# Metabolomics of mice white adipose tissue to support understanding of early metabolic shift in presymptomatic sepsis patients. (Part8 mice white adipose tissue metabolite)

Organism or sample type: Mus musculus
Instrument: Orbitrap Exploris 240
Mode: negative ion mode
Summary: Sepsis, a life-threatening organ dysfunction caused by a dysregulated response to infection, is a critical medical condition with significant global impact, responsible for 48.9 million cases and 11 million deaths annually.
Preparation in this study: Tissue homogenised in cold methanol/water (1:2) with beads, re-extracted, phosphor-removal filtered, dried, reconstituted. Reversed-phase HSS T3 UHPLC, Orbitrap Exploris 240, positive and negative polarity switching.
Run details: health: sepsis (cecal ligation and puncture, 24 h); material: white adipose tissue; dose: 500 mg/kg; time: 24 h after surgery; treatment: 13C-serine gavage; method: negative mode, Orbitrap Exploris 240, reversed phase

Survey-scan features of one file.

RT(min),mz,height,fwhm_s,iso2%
6.33,229.156,2.0e7,3,1
6.33,364.049,1.0e6,3,36
6.33,548.208,5.0e5,3,-
6.34,267.081,1.0e6,3,-
6.34,293.151,6.3e5,3,-
6.36,165.019,9.6e5,3,-
6.38,263.140,1.5e6,3,-
6.40,364.188,4.7e5,3,-
6.42,277.123,1.4e7,3,4
6.42,391.116,9.8e6,3,4
6.42,313.100,5.7e6,3,35
6.42,340.118,2.9e6,3,4
6.42,539.258,9.9e5,3,-
6.42,261.128,8.8e5,3,-
6.42,336.106,8.3e5,3,-
6.42,366.011,7.1e5,3,35
6.42,376.040,6.7e5,3,-
6.43,202.079,4.7e5,5,-
6.44,571.281,9.9e5,3,-
6.45,293.151,4.6e6,3,-
6.45,407.144,4.7e5,3,-
6.45,587.309,4.3e5,2,-
6.45,438.073,4.2e5,3,-
6.45,542.331,4.2e5,3,-
6.46,68.996,1.4e6,11,-
6.46,862.457,1.0e6,3,-
6.46,232.119,7.2e5,3,-
6.46,330.204,5.5e5,3,-
6.46,314.209,5.0e5,3,-
6.49,243.171,3.8e6,3,-
6.49,388.094,4.4e5,3,-
6.51,261.128,3.9e6,3,3
6.51,406.050,5.2e5,3,-
6.51,523.264,4.6e5,3,-
6.52,525.276,1.2e6,3,-
6.53,263.140,1.4e7,3,1
6.53,527.288,2.8e6,3,6
6.53,408.063,1.6e6,3,-
6.53,230.997,1.1e6,3,-
6.53,385.246,1.1e6,4,4
6.53,398.034,5.7e5,3,31
6.53,649.394,5.3e5,3,-
6.53,499.239,4.9e5,4,-
6.54,295.112,1.4e6,3,-
6.54,485.310,4.8e5,3,-
6.54,358.198,4.2e5,3,-
6.54,559.260,4.1e5,3,-
6.54,655.416,4.0e5,3,-
6.55,406.198,7.5e5,3,-
6.56,343.199,6.8e5,3,-
6.58,302.151,1.1e6,3,-
6.58,444.197,4.4e5,3,-
6.59,327.135,1.3e6,3,-
6.59,330.204,1.2e6,3,-
6.59,316.188,8.7e5,3,-
6.60,388.094,1.4e6,3,-
6.60,378.065,6.0e5,3,27
6.61,243.171,1.2e7,3,1
6.61,487.351,2.8e6,3,4
6.61,300.193,1.8e6,3,-
6.61,68.996,1.3e6,6,-
6.61,544.372,8.2e5,3,-
6.62,371.266,5.4e5,3,-
6.62,286.177,4.7e5,3,-
6.63,333.113,4.2e5,3,-
6.64,259.130,4.4e5,3,-
6.65,357.214,6.8e5,3,-
6.66,371.230,1.1e6,3,-
6.66,316.188,6.8e5,3,-
6.66,326.209,6.2e5,3,-
6.66,485.223,5.1e5,3,-
6.69,344.183,5.9e5,3,-
6.70,243.171,7.8e6,3,-
6.70,487.351,1.3e6,3,-
6.70,388.094,1.2e6,3,-
6.70,358.198,5.0e5,3,-
6.70,378.065,4.2e5,3,30
6.71,68.996,1.4e6,33,-
6.71,295.112,1.1e6,3,-
6.71,330.204,9.3e5,3,-
6.74,225.008,9.7e5,7,-
6.74,316.167,6.7e5,3,-
6.74,685.390,6.5e5,3,-
6.74,371.230,4.7e5,3,-
6.75,350.172,7.0e5,3,-
6.75,334.177,4.7e5,3,-
6.75,364.188,4.2e5,5,-
6.76,589.300,4.5e5,3,-
6.77,277.156,6.8e6,3,1
6.77,555.319,8.7e5,3,-
6.77,422.078,8.4e5,3,-
6.81,513.255,1.1e6,3,6
6.81,435.239,7.9e5,3,24
6.81,445.267,5.1e5,3,-
6.81,399.261,4.5e5,3,-
6.81,462.257,4.3e5,3,-
6.81,314.172,4.2e5,3,-
6.82,328.224,1.8e6,3,-
6.82,442.217,6.2e5,3,-
6.84,314.209,2.4e6,3,-
6.84,186.113,1.0e6,3,-
6.84,592.372,8.1e5,2,-
6.84,428.202,6.5e5,3,-
6.84,330.204,4.4e5,3,-
6.85,277.156,7.7e6,3,1
6.85,555.319,1.4e6,3,8
6.85,422.078,1.0e6,4,4
6.85,412.050,4.4e5,3,29
6.91,330.204,7.9e5,3,-
6.91,362.209,4.9e5,3,-
6.91,289.141,4.5e5,3,-
6.91,357.214,4.5e5,3,-
6.92,516.287,5.9e5,3,-
6.92,454.267,4.6e5,3,-
6.93,311.140,1.4e6,3,-
6.93,300.193,5.5e5,3,-
6.93,360.196,4.8e5,3,-
6.94,348.193,9.7e5,3,-
6.94,316.167,8.7e5,3,-
6.94,249.023,4.0e5,3,-
6.97,795.438,8.0e5,3,13
7.00,342.240,1.5e6,3,-
7.00,171.066,8.9e5,3,-
7.00,334.177,4.4e5,3,-
7.02,173.082,9.4e5,3,-
7.03,100.934,6.8e5,4,-
7.05,374.211,5.5e5,4,-
7.06,557.331,9.6e5,3,-
7.07,499.239,5.0e5,3,-
7.07,376.224,4.9e5,4,-
7.07,421.223,4.6e5,3,31
7.07,431.251,4.4e5,3,-
7.07,385.246,4.2e5,3,-
7.09,100.934,6.4e5,14,-
7.09,356.255,5.8e5,7,-
7.12,261.134,4.5e5,3,-
7.16,372.214,1.6e6,3,-
7.17,498.330,4.5e5,3,-
7.18,376.224,7.5e5,3,-
7.20,390.240,4.9e5,3,11
7.20,239.093,4.1e5,3,-
7.24,298.943,1.2e7,3,4
7.24,138.020,1.5e6,3,-
7.27,309.963,5.6e5,4,7
7.28,187.098,5.3e6,3,1
7.30,223.028,1.9e6,3,-
7.30,241.039,7.0e5,3,-
7.33,171.103,1.1e6,3,-
7.38,412.207,1.0e6,3,-
7.38,344.219,9.6e5,3,-
7.38,361.209,8.3e5,3,-
7.38,334.190,5.3e5,3,28
7.38,298.214,5.2e5,3,-
7.41,223.028,1.4e6,3,-
7.41,385.961,4.5e5,3,-
7.44,68.996,1.3e6,5,-
7.44,309.102,4.2e5,3,-
7.46,299.027,2.9e6,4,-
7.46,300.026,6.0e5,4,-
7.46,431.030,5.3e5,3,15
7.46,415.954,5.1e5,3,16
7.51,201.113,5.6e5,3,-
7.65,291.070,1.0e7,3,4
7.65,481.998,4.2e5,3,-
7.69,215.129,4.1e5,3,-
7.70,68.996,1.5e6,16,-
7.73,242.176,2.6e6,3,-
7.74,413.975,2.0e6,3,13
7.74,297.047,1.2e6,3,-
7.74,403.946,4.7e5,3,47
7.77,68.996,1.6e6,9,-
7.78,394.889,4.8e5,85,-
7.80,326.903,4.4e5,86,-
7.83,383.982,1.4e7,3,12
7.83,373.953,6.0e6,3,41
7.83,396.960,1.4e6,3,15
7.83,532.039,9.5e5,3,-
7.83,381.987,9.2e5,3,-
7.83,451.970,5.3e5,3,14
7.83,363.925,4.0e5,3,67
7.90,68.996,1.4e6,7,-
7.92,443.949,5.1e5,3,-
7.93,144.923,6.1e5,68,-
7.95,100.934,1.7e6,41,-
7.98,293.176,6.5e5,3,-
8.01,207.139,1.2e6,3,-
8.03,68.996,1.3e6,4,-
8.03,102.949,4.2e5,36,-
8.03,258.916,4.1e5,86,-
8.05,429.988,7.9e5,3,11
8.05,419.959,6.1e5,3,38
8.11,390.044,4.8e5,3,-
8.11,380.015,4.3e5,3,-
8.12,299.150,4.7e5,3,-
8.25,180.900,5.0e5,85,-
8.26,68.996,1.2e6,10,-
8.26,520.269,4.0e5,3,-
8.27,145.931,2.1e6,66,-
8.28,458.001,7.7e6,3,15
8.28,447.972,2.7e6,3,43
8.28,221.947,1.6e6,68,-
8.28,177.957,7.1e5,59,-
8.28,470.979,5.5e5,3,22
8.28,456.006,4.7e5,3,-
8.30,336.859,9.4e5,77,-
8.31,472.834,5.4e5,83,-
8.38,167.928,6.8e5,57,-
8.40,180.973,4.2e5,74,-
8.43,100.934,1.6e6,12,-
8.43,68.996,1.1e6,10,-
8.47,192.993,4.4e5,57,-
8.52,265.148,4.5e6,3,4
8.52,68.996,1.1e6,3,-
8.52,100.934,9.1e5,4,-
8.52,517.968,5.3e5,3,23
8.58,297.153,2.2e6,8,4
8.58,68.996,1.1e6,5,-
8.60,135.902,2.3e6,57,-
8.60,235.926,2.1e6,70,-
8.60,225.897,2.1e6,57,-
8.60,100.934,1.7e6,5,-
8.60,125.873,1.5e6,56,-
8.60,215.869,1.4e6,56,62
8.60,211.918,1.3e6,57,-
8.60,127.870,9.0e5,56,-
8.60,129.936,8.4e5,72,-
8.60,137.899,7.1e5,57,-
8.60,234.924,4.9e5,57,-
8.60,201.889,4.1e5,57,-
8.66,224.896,4.4e5,56,-
8.67,100.934,1.6e6,2,-
8.67,227.894,6.8e5,57,-
8.69,68.996,1.1e6,3,-
8.71,206.973,1.1e6,57,-
8.78,68.996,2.0e6,2,-
8.78,100.934,1.8e6,16,-
8.80,625.224,6.9e5,5,-
8.81,68.996,2.5e6,3,-
8.81,202.079,1.6e6,4,-
8.81,511.230,1.6e6,4,5
8.81,557.234,1.3e6,5,31
8.81,876.530,1.2e6,3,25
8.81,859.596,8.0e5,3,49
8.81,913.511,6.3e5,3,32
8.81,657.161,5.0e5,5,26
8.81,421.226,4.8e5,5,-
8.82,411.305,4.6e7,4,4
8.82,457.311,3.9e7,4,5
8.82,823.618,1.2e7,3,17
8.82,525.299,4.2e6,3,6
8.82,474.301,4.2e6,3,5
8.82,447.282,4.1e6,3,31
8.82,845.600,3.0e6,3,16
8.82,479.293,2.8e6,5,6
8.82,723.482,1.3e6,4,14
8.82,470.288,1.0e6,3,-
8.82,552.234,7.4e5,4,22
8.82,540.234,6.7e5,4,-
8.82,130.944,6.5e5,4,-
8.82,923.543,6.4e5,3,34
8.82,912.507,6.3e5,4,-
8.82,537.176,4.7e5,5,-
8.82,91.514,4.5e5,3,-
8.82,410.299,4.3e5,3,-
8.82,132.868,4.2e5,40,-
8.83,311.169,1.9e6,5,-
8.83,547.281,7.2e5,5,-
8.83,536.171,5.1e5,6,-
8.84,68.996,2.3e6,5,-
8.84,556.228,2.1e6,7,-
8.84,102.949,4.4e5,379,-
8.85,546.199,9.0e5,3,34
8.86,309.174,3.9e6,4,-
8.90,135.902,2.0e6,4,-
8.94,532.020,2.7e6,3,22
8.94,521.991,1.0e6,3,57
8.96,68.996,1.2e6,5,-
8.97,311.169,4.6e6,7,4
9.05,68.996,1.2e6,4,-
9.08,353.200,2.3e6,3,5
9.08,68.996,1.4e6,3,-
9.09,436.132,8.8e5,5,31
9.09,446.161,7.8e5,5,-
9.09,472.109,5.3e5,4,67
9.11,100.934,2.0e6,24,-
9.20,421.227,3.8e6,4,3
9.20,397.227,1.1e6,4,-
9.27,68.996,1.4e6,25,-
9.28,398.072,5.7e5,5,61
9.29,441.253,8.4e5,4,-
9.37,485.279,4.7e5,4,-
9.40,100.934,1.0e6,5,-
9.43,293.179,2.1e6,4,4
9.47,325.184,4.9e6,7,4
9.55,100.934,1.1e6,7,-
9.61,100.934,2.0e6,7,-
9.72,100.934,1.1e6,5,-
9.77,100.934,1.7e6,4,-
9.96,337.206,8.4e5,4,-
9.99,606.039,5.2e5,4,30
10.02,100.934,1.9e6,8,-
10.03,588.331,4.5e5,4,-
10.05,339.200,2.0e6,7,5
10.05,68.996,1.4e6,28,-
10.27,381.232,4.9e5,5,-
10.28,100.934,2.0e6,23,-
10.30,68.996,1.1e6,11,-
10.43,135.902,2.6e6,99,-
10.49,68.996,1.1e6,7,-
10.72,68.996,1.1e6,11,-
10.89,68.996,1.1e6,8,-
10.93,100.934,1.9e6,36,-
10.93,125.873,1.5e6,149,-
10.97,68.996,1.1e6,3,-
11.05,68.996,1.2e6,19,-
11.08,566.347,5.2e5,5,6
11.18,100.934,1.1e6,5,-
11.44,100.934,2.3e6,56,-
11.51,68.996,1.1e6,7,-
11.60,125.873,1.5e6,22,-
11.62,68.996,1.1e6,3,-
11.65,68.996,1.0e6,5,-
11.78,68.996,1.1e6,18,-
11.95,125.873,1.5e6,89,-
12.15,68.996,1.1e6,20,-
12.19,100.934,1.2e6,4,-
12.28,100.934,2.2e6,12,-
12.36,135.902,3.2e6,135,-
12.36,529.803,1.3e6,2,-
12.36,352.853,5.3e5,3,-
12.36,515.823,4.9e5,2,-
12.36,101.941,4.4e5,310,-
12.56,68.996,1.1e6,12,-
12.76,68.996,1.0e6,5,-
12.78,100.934,2.3e6,60,-
12.98,68.996,1.1e6,11,-
13.02,68.996,1.2e6,5,-
13.24,68.996,1.0e6,5,-
13.57,68.996,1.1e6,30,-
13.89,68.996,1.0e6,8,-
13.93,100.934,1.9e6,11,-
13.96,100.934,1.1e6,5,-
13.98,68.996,1.1e6,11,-
14.15,100.934,1.2e6,10,-
14.27,100.934,2.4e6,10,-
14.29,68.996,1.1e6,11,-
14.42,68.996,1.4e6,10,-
14.44,135.902,2.8e6,110,-
14.44,412.192,8.8e5,9,-
14.63,68.996,1.1e6,8,-
14.81,68.996,1.1e6,12,-
